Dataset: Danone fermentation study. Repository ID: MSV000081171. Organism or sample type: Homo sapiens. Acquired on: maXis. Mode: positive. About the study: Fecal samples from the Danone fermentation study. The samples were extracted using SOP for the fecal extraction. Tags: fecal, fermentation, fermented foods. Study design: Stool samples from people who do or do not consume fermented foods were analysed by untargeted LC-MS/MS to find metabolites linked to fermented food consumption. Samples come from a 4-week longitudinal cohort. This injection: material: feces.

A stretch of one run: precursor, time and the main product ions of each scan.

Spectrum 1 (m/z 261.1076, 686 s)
m/e	rel. int.
81.0745	68
95.0494	53
119.9764	46
147.1105	40
153.9882	66
163.0710	76
168.9782	46
180.9535	56
196.9013	71
238.8988	61
239.0056	116
241.9141	61
248.0815	51
253.0497	63
254.9559	40
255.1222	86
256.9325	43
257.9220	40
258.9281	51
261.1100	999

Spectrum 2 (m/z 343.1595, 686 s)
m/e	rel. int.
105.0309	224
107.0448	64
118.9197	23
135.0516	21
163.0741	999
164.0779	190
165.0818	32
199.0755	30
201.0747	32
226.9896	27
253.8528	23
276.1214	23
279.8177	24
280.8902	31
287.8704	42
297.8957	39
313.2263	27
314.0575	26
319.2800	37
328.8623	27
334.8159	24
341.2270	32

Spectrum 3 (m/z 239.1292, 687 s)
m/e	rel. int.
95.0489	67
105.0318	183
117.0939	104
163.0758	999
164.0792	58
165.9132	67
170.9131	86
175.9730	63
178.9949	86
180.9155	74
189.9140	58
190.9297	53
193.9326	53
195.9195	74
197.9271	53
198.9120	88
203.9488	67
205.9277	83
207.0637	79
211.9431	109
214.8771	56
233.9178	58

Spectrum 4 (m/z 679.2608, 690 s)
m/e	rel. int.
262.8958	58
337.0434	50
337.1042	642
338.1048	146
362.1577	48
365.0106	60
365.1002	163
365.1350	999
366.1025	53
366.1343	166
382.8580	53
434.0442	53
461.7726	70
519.4603	80
546.1854	48
580.7529	60
601.8856	45
615.6707	45
617.0369	60
632.0714	58
636.2609	90
658.6264	50

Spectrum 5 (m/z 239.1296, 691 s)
m/e	rel. int.
81.0712	89
99.0840	77
105.0331	291
108.0451	77
109.0941	77
154.9784	83
160.9393	77
163.0747	999
164.0779	334
165.0792	70
170.9160	172
180.9148	92
186.9308	70
188.9217	196
193.9288	83
200.1296	80
215.0221	74
216.9215	129
226.9087	101
233.9179	80
233.9440	107
239.1275	248

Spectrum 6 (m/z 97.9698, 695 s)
m/e	rel. int.
96.0076	999
97.9677	428

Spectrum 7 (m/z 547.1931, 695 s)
m/e	rel. int.
133.9691	88
233.0793	186
259.9441	75
261.1131	183
313.0588	95
337.0711	101
337.1067	999
338.1047	372
339.1029	78
344.9068	65
370.8383	65
424.3065	69
424.9594	95
440.8420	82
451.0374	65
457.3491	72
462.7979	88
482.0240	121
501.2734	124
504.7621	98
523.3635	75
526.9942	75

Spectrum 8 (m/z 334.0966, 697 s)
m/e	rel. int.
105.0340	84
106.0364	24
149.0598	999
150.0598	103
268.8894	31
330.8445	21

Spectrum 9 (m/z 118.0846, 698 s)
m/e	rel. int.
88.0043	83
118.0853	999

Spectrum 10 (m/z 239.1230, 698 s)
m/e	rel. int.
101.0596	42
105.0352	309
112.9774	40
163.0757	999
164.0788	144
165.0911	77
165.1158	44
178.8982	51
178.9471	98
187.9196	58
188.9242	47
189.9235	40
203.1302	40
204.0531	54
205.9210	63
209.0262	47
211.9398	128
214.0241	49
216.9164	47
227.9637	60
233.9215	70
235.9123	40

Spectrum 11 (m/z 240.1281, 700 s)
m/e	rel. int.
95.0882	44
105.0334	234
117.0905	92
123.0426	38
160.9407	96
163.0755	999
164.0813	151
167.9862	31
170.9109	40
172.9199	33
178.9508	94
188.9221	52
191.0111	40
193.9327	35
200.9392	46
211.9161	67
211.9485	65
214.9134	35
224.9497	46
225.0013	79
226.9451	65
234.9310	46

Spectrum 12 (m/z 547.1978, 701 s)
m/e	rel. int.
113.1074	65
150.0632	54
233.0802	209
234.0790	69
278.8505	63
283.0201	102
292.0451	65
337.1065	999
338.1090	372
342.8571	63
388.3157	52
401.9795	46
424.9520	48
472.0704	54
473.7401	52
478.9735	67
479.9890	59
499.0046	52
520.2562	77
522.7377	54
525.9995	109
526.9931	63

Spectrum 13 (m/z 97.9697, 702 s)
m/e	rel. int.
87.0031	999
90.9472	323
96.0072	277

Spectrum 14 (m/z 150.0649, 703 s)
m/e	rel. int.
105.0078	39
105.0337	999
106.0342	201
122.0176	89
127.9953	42
130.9656	37
132.0012	130
140.9507	37
147.9978	56
150.0635	850

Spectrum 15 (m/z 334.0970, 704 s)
m/e	rel. int.
105.0343	79
149.0337	26
149.0595	999
150.0628	186
268.8886	25

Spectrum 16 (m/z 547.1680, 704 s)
m/e	rel. int.
158.0401	35
170.0639	40
233.0800	199
234.1178	28
314.8776	63
327.7939	44
337.1037	999
338.0423	31
338.0806	43
338.1071	139
339.1060	48
364.8975	28
416.8737	32
417.8068	29
436.7446	35
458.0580	40
469.0479	29
470.0627	29
481.8031	32
483.9413	44
486.7628	31
503.3720	33

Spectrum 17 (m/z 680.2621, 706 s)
m/e	rel. int.
105.0335	57
149.0580	74
215.0191	33
301.0842	33
337.0561	54
337.1035	655
338.1049	215
339.8686	34
365.1372	999
366.0984	31
366.1385	216
367.1438	116
389.0484	41
440.7875	34
450.6785	39
459.0267	49
473.9958	51
526.8167	36
527.0934	51
556.7944	46
600.9188	47
608.2737	38

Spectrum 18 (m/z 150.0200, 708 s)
m/e	rel. int.
77.0379	339
100.0071	102
105.0337	999
106.0349	77
126.9686	80
127.9912	80
132.0069	212
136.9348	62
140.9465	84

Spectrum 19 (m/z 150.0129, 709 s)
m/e	rel. int.
77.0368	112
88.0380	37
105.0329	999
122.0301	76
123.0761	45
127.0269	57
128.0191	53
131.9299	41
134.9560	37
148.0189	41

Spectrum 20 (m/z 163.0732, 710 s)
m/e	rel. int.
78.9973	75
80.9459	45
84.9625	42
91.0516	45
105.0327	726
106.0379	42
118.9789	55
123.0111	77
133.9812	42
136.9282	60
145.0446	57
145.0981	52
153.0676	80
163.0767	999

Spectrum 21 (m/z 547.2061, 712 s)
m/e	rel. int.
98.9942	52
101.0606	25
105.0335	30
233.0806	103
234.0849	50
319.3771	30
336.9389	27
337.0038	47
337.1037	999
338.0996	141
359.8763	29
367.7351	30
370.3915	44
382.8859	27
446.9914	43
451.1521	34
477.1360	37
488.7547	28
515.3466	31
519.3914	32
525.9992	27
527.0022	34

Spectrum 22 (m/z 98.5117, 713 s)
m/e	rel. int.
78.0464	163
87.0064	999
88.9521	163
90.9485	426
96.0103	735

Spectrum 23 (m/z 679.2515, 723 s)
m/e	rel. int.
308.8723	31
337.1005	472
338.1087	58
339.1042	93
365.0911	59
365.1364	999
366.1401	184
367.1551	35
379.8574	35
404.7853	29
482.7206	45
482.9946	42
492.0425	27
509.2383	32
522.9909	27
530.5117	30
545.7343	27
562.6241	29
565.9778	36
602.7855	33
608.4819	37
660.5746	29

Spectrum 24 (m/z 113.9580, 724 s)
m/e	rel. int.
90.9468	999
91.9529	67
99.0061	70
100.9383	131
108.9571	230
109.9570	59
113.9619	954

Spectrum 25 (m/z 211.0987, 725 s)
m/e	rel. int.
86.0945	28
89.0587	34
105.0343	593
106.0343	71
107.0418	26
122.0164	33
123.0429	53
149.0596	999
150.0680	93
170.9158	31
176.9718	32
186.9599	28
193.9325	117
199.1008	38
206.9467	29

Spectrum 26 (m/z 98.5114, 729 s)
m/e	rel. int.
87.0051	463
96.0098	999

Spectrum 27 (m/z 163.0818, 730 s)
m/e	rel. int.
105.0338	999
106.0369	78
117.9789	105
139.9812	55
142.0647	82

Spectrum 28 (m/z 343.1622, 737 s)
m/e	rel. int.
91.0522	23
105.0331	360
140.0659	21
163.0764	999
164.0364	50
164.0784	175
173.0098	24
193.0046	28
198.0182	23
210.9996	23
236.8311	23
250.8816	21
256.8998	29
256.9348	21
277.8936	20
289.9350	22
341.0753	23

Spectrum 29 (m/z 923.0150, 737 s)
m/e	rel. int.
229.9230	33
247.9343	152
248.9143	53
256.9659	58
259.9303	32
321.9269	52
340.9254	35
341.9402	84
348.0045	30
433.9427	55
451.9612	33
453.9463	89
454.9302	52
545.9634	84
565.9612	158
566.9644	30
677.9784	220
678.9861	117
789.9877	568
790.9919	70
808.0086	33
923.0155	999

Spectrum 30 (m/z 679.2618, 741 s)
m/e	rel. int.
105.0318	56
145.0491	47
149.0594	57
234.2328	37
286.9545	37
309.1759	56
337.1049	659
338.1055	193
339.1103	45
364.9548	47
365.0369	57
365.0737	56
365.1346	999
366.1389	230
471.3953	49
472.5063	40
492.7789	40
521.1318	89
555.9910	38
590.8673	45
628.1416	52
662.8311	40

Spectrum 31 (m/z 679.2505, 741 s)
m/e	rel. int.
149.0602	22
163.0630	22
214.0194	25
266.7411	28
337.0244	39
337.1056	526
338.1081	79
339.1152	27
365.1351	999
366.1402	305
367.1352	23
407.0060	26
431.7888	22
501.8916	42
501.9885	24
506.3827	31
541.5098	27
544.8066	24
568.8196	28
582.9033	21
592.9016	32
646.7926	25

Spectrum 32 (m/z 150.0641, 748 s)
m/e	rel. int.
83.0493	50
99.0029	70
105.0334	771
105.8838	55
106.0368	146
108.9105	70
122.0188	79
128.0161	46
131.9145	58
131.9996	43
150.0614	999

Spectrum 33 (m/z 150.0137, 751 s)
m/e	rel. int.
88.0116	50
99.0037	58
105.0339	999
106.0349	75
117.0110	69
121.0673	47
140.9382	80

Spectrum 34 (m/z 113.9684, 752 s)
m/e	rel. int.
90.9472	856
96.0805	56
100.9448	103
104.9521	50
108.9583	283
111.0143	93
113.9648	999

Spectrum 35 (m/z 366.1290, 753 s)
m/e	rel. int.
77.0390	400
150.0029	271
154.0906	542
156.9488	314
163.0757	300
243.1026	999
276.8579	257
288.0140	228
309.8383	228
319.8634	243
320.8303	285
321.3391	271
321.3909	371
325.8573	428
328.4052	428
335.8911	414
360.1524	300

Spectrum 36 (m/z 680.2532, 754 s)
m/e	rel. int.
163.0741	35
169.0422	21
197.0174	20
239.0002	21
337.1039	459
338.1054	128
365.1354	999
366.1400	201
367.1025	28
375.2307	22
390.0148	22
490.4892	24
490.7456	23
496.6616	20
499.9467	29
512.2160	30
526.9528	26
567.6863	23
623.4634	26
639.8583	46

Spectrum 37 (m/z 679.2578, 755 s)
m/e	rel. int.
105.0355	36
149.0576	104
154.0042	35
287.1512	39
288.1245	37
335.9112	40
337.1033	635
338.1074	278
365.1349	999
366.0898	56
366.1389	266
367.1396	56
368.3466	33
389.0985	35
414.8128	47
420.9035	35
460.0188	40
518.6195	31
521.2942	44
543.9875	35
615.4030	32
646.2626	33

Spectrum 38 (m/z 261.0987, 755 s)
m/e	rel. int.
168.8925	567
168.9898	432
173.1187	459
194.0079	540
220.9403	648
251.9468	999
256.9416	729

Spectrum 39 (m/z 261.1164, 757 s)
m/e	rel. int.
81.0688	518
105.0297	352
154.9429	407
185.8848	370
195.9702	629
197.0077	352
210.9863	666
228.0036	999
235.9981	333
240.9214	370
242.0423	370
253.0124	315
256.9647	684

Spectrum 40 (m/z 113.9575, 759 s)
m/e	rel. int.
90.9466	999
92.9294	64
100.9405	219
108.9589	337

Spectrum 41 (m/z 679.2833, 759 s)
m/e	rel. int.
337.1053	292
338.1075	84
362.0326	22
365.1352	999
365.9023	29
366.1393	276
368.1384	23
382.9545	28
412.8493	24
415.0507	21
458.8749	23
536.3427	28
538.9497	21
579.0238	34
581.9268	24
582.4852	24
587.7075	23
604.5616	23
627.0312	26
646.6721	23

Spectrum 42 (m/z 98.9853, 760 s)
m/e	rel. int.
77.9989	93
87.0034	286
96.0066	99
98.9835	999

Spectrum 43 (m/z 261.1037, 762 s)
m/e	rel. int.
105.0307	999
154.9377	705
211.9443	734
225.9017	705

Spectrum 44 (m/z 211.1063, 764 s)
m/e	rel. int.
105.0333	705
105.1168	28
125.9844	38
131.0891	67
140.9509	40
147.0274	42
149.0123	55
149.0600	999
150.0617	137
151.0694	32
163.9469	40
186.9644	35
188.9193	35
194.9904	28
196.9159	28
204.9675	27
206.9401	42

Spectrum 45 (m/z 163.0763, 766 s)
m/e	rel. int.
80.9488	57
97.0635	49
99.0439	38
99.9478	34
105.0322	502
117.9768	45
119.9491	34
143.0760	49
163.0747	999

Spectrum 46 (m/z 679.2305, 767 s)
m/e	rel. int.
105.0344	53
163.0500	26
163.0746	23
283.0443	33
289.1439	32
322.8670	25
337.1049	644
338.1036	105
339.1048	45
365.1355	999
366.1408	156
392.8676	31
401.3980	38
475.9121	35
489.0107	33
524.8777	22
533.8220	25
584.9698	24
591.0622	28
593.1240	26
602.7203	23
637.5320	24

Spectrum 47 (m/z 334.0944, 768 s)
m/e	rel. int.
105.0339	68
149.0596	999
150.0638	201
196.9559	21
198.0154	26
200.8840	23
256.8872	20
267.0397	24
286.8571	22
306.9995	27
325.0966	32
334.0978	100

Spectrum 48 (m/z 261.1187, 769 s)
m/e	rel. int.
106.0356	452
119.0822	500
125.1008	999
127.1187	500
140.0086	476
177.9884	594
214.9308	594
220.0486	666
238.9210	594
245.7265	761

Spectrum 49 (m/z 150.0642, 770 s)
m/e	rel. int.
77.0382	124
89.0568	86
95.0468	268
99.0031	120
105.0318	999
106.0374	319
107.0348	97
126.9695	117
128.0190	86
132.0062	86
140.9501	93
141.9473	78
150.0630	618

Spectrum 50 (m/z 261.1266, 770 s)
m/e	rel. int.
81.0711	999
136.9646	666
151.9842	487
182.9808	692
188.9930	768
201.0058	666
207.0178	512
209.1617	563
219.0215	435
221.9821	692
236.9607	487
243.9359	615
246.8778	461
249.0452	589

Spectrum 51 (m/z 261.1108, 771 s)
m/e	rel. int.
149.0977	62
218.0638	39
219.0447	73
233.0655	55
234.9092	50
239.9913	43
261.1099	999

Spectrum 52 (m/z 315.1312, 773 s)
m/e	rel. int.
105.0344	123
149.0593	999
150.0623	108

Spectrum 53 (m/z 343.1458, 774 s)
m/e	rel. int.
105.0323	280
106.0372	45
149.0606	51
163.0294	48
163.0750	999
164.0777	120
203.8860	45
213.0246	30
239.0021	23
273.1395	23
281.9687	27
283.0237	62
285.0180	26
296.1044	33
307.9517	20
320.9866	20

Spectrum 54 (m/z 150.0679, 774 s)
m/e	rel. int.
77.0372	81
80.9921	56
95.0522	69
105.0331	999
106.0358	332
122.0105	53
126.0444	66
128.0189	163
140.0015	66
147.0314	66

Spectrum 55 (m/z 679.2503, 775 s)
m/e	rel. int.
225.0708	21
273.0545	23
317.0152	21
325.9091	37
336.9529	39
337.0408	48
337.1022	633
338.1015	159
339.1091	42
365.0830	38
365.1354	999
365.9556	25
366.1418	209
367.1470	55
440.3879	35
533.6833	22
543.0171	36
549.0099	27
570.1174	48
582.7866	26
600.8399	21
627.2640	27

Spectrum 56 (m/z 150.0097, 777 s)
m/e	rel. int.
105.0336	999
106.0365	40
121.0994	54
122.0178	54
146.0369	52

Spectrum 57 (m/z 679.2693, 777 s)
m/e	rel. int.
105.0329	26
243.1006	28
319.8664	41
337.1025	701
338.1052	168
364.9721	24
365.1350	999
365.3323	25
366.1422	214
367.1464	24
369.9616	30
381.8083	32
494.9168	29
496.8101	27
504.4137	29
533.7153	29
534.3137	30
578.8627	29
590.3524	31
595.7338	32
627.0856	24
642.0273	23

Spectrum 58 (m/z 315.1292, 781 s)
m/e	rel. int.
105.0324	110
149.0600	999
150.0626	141
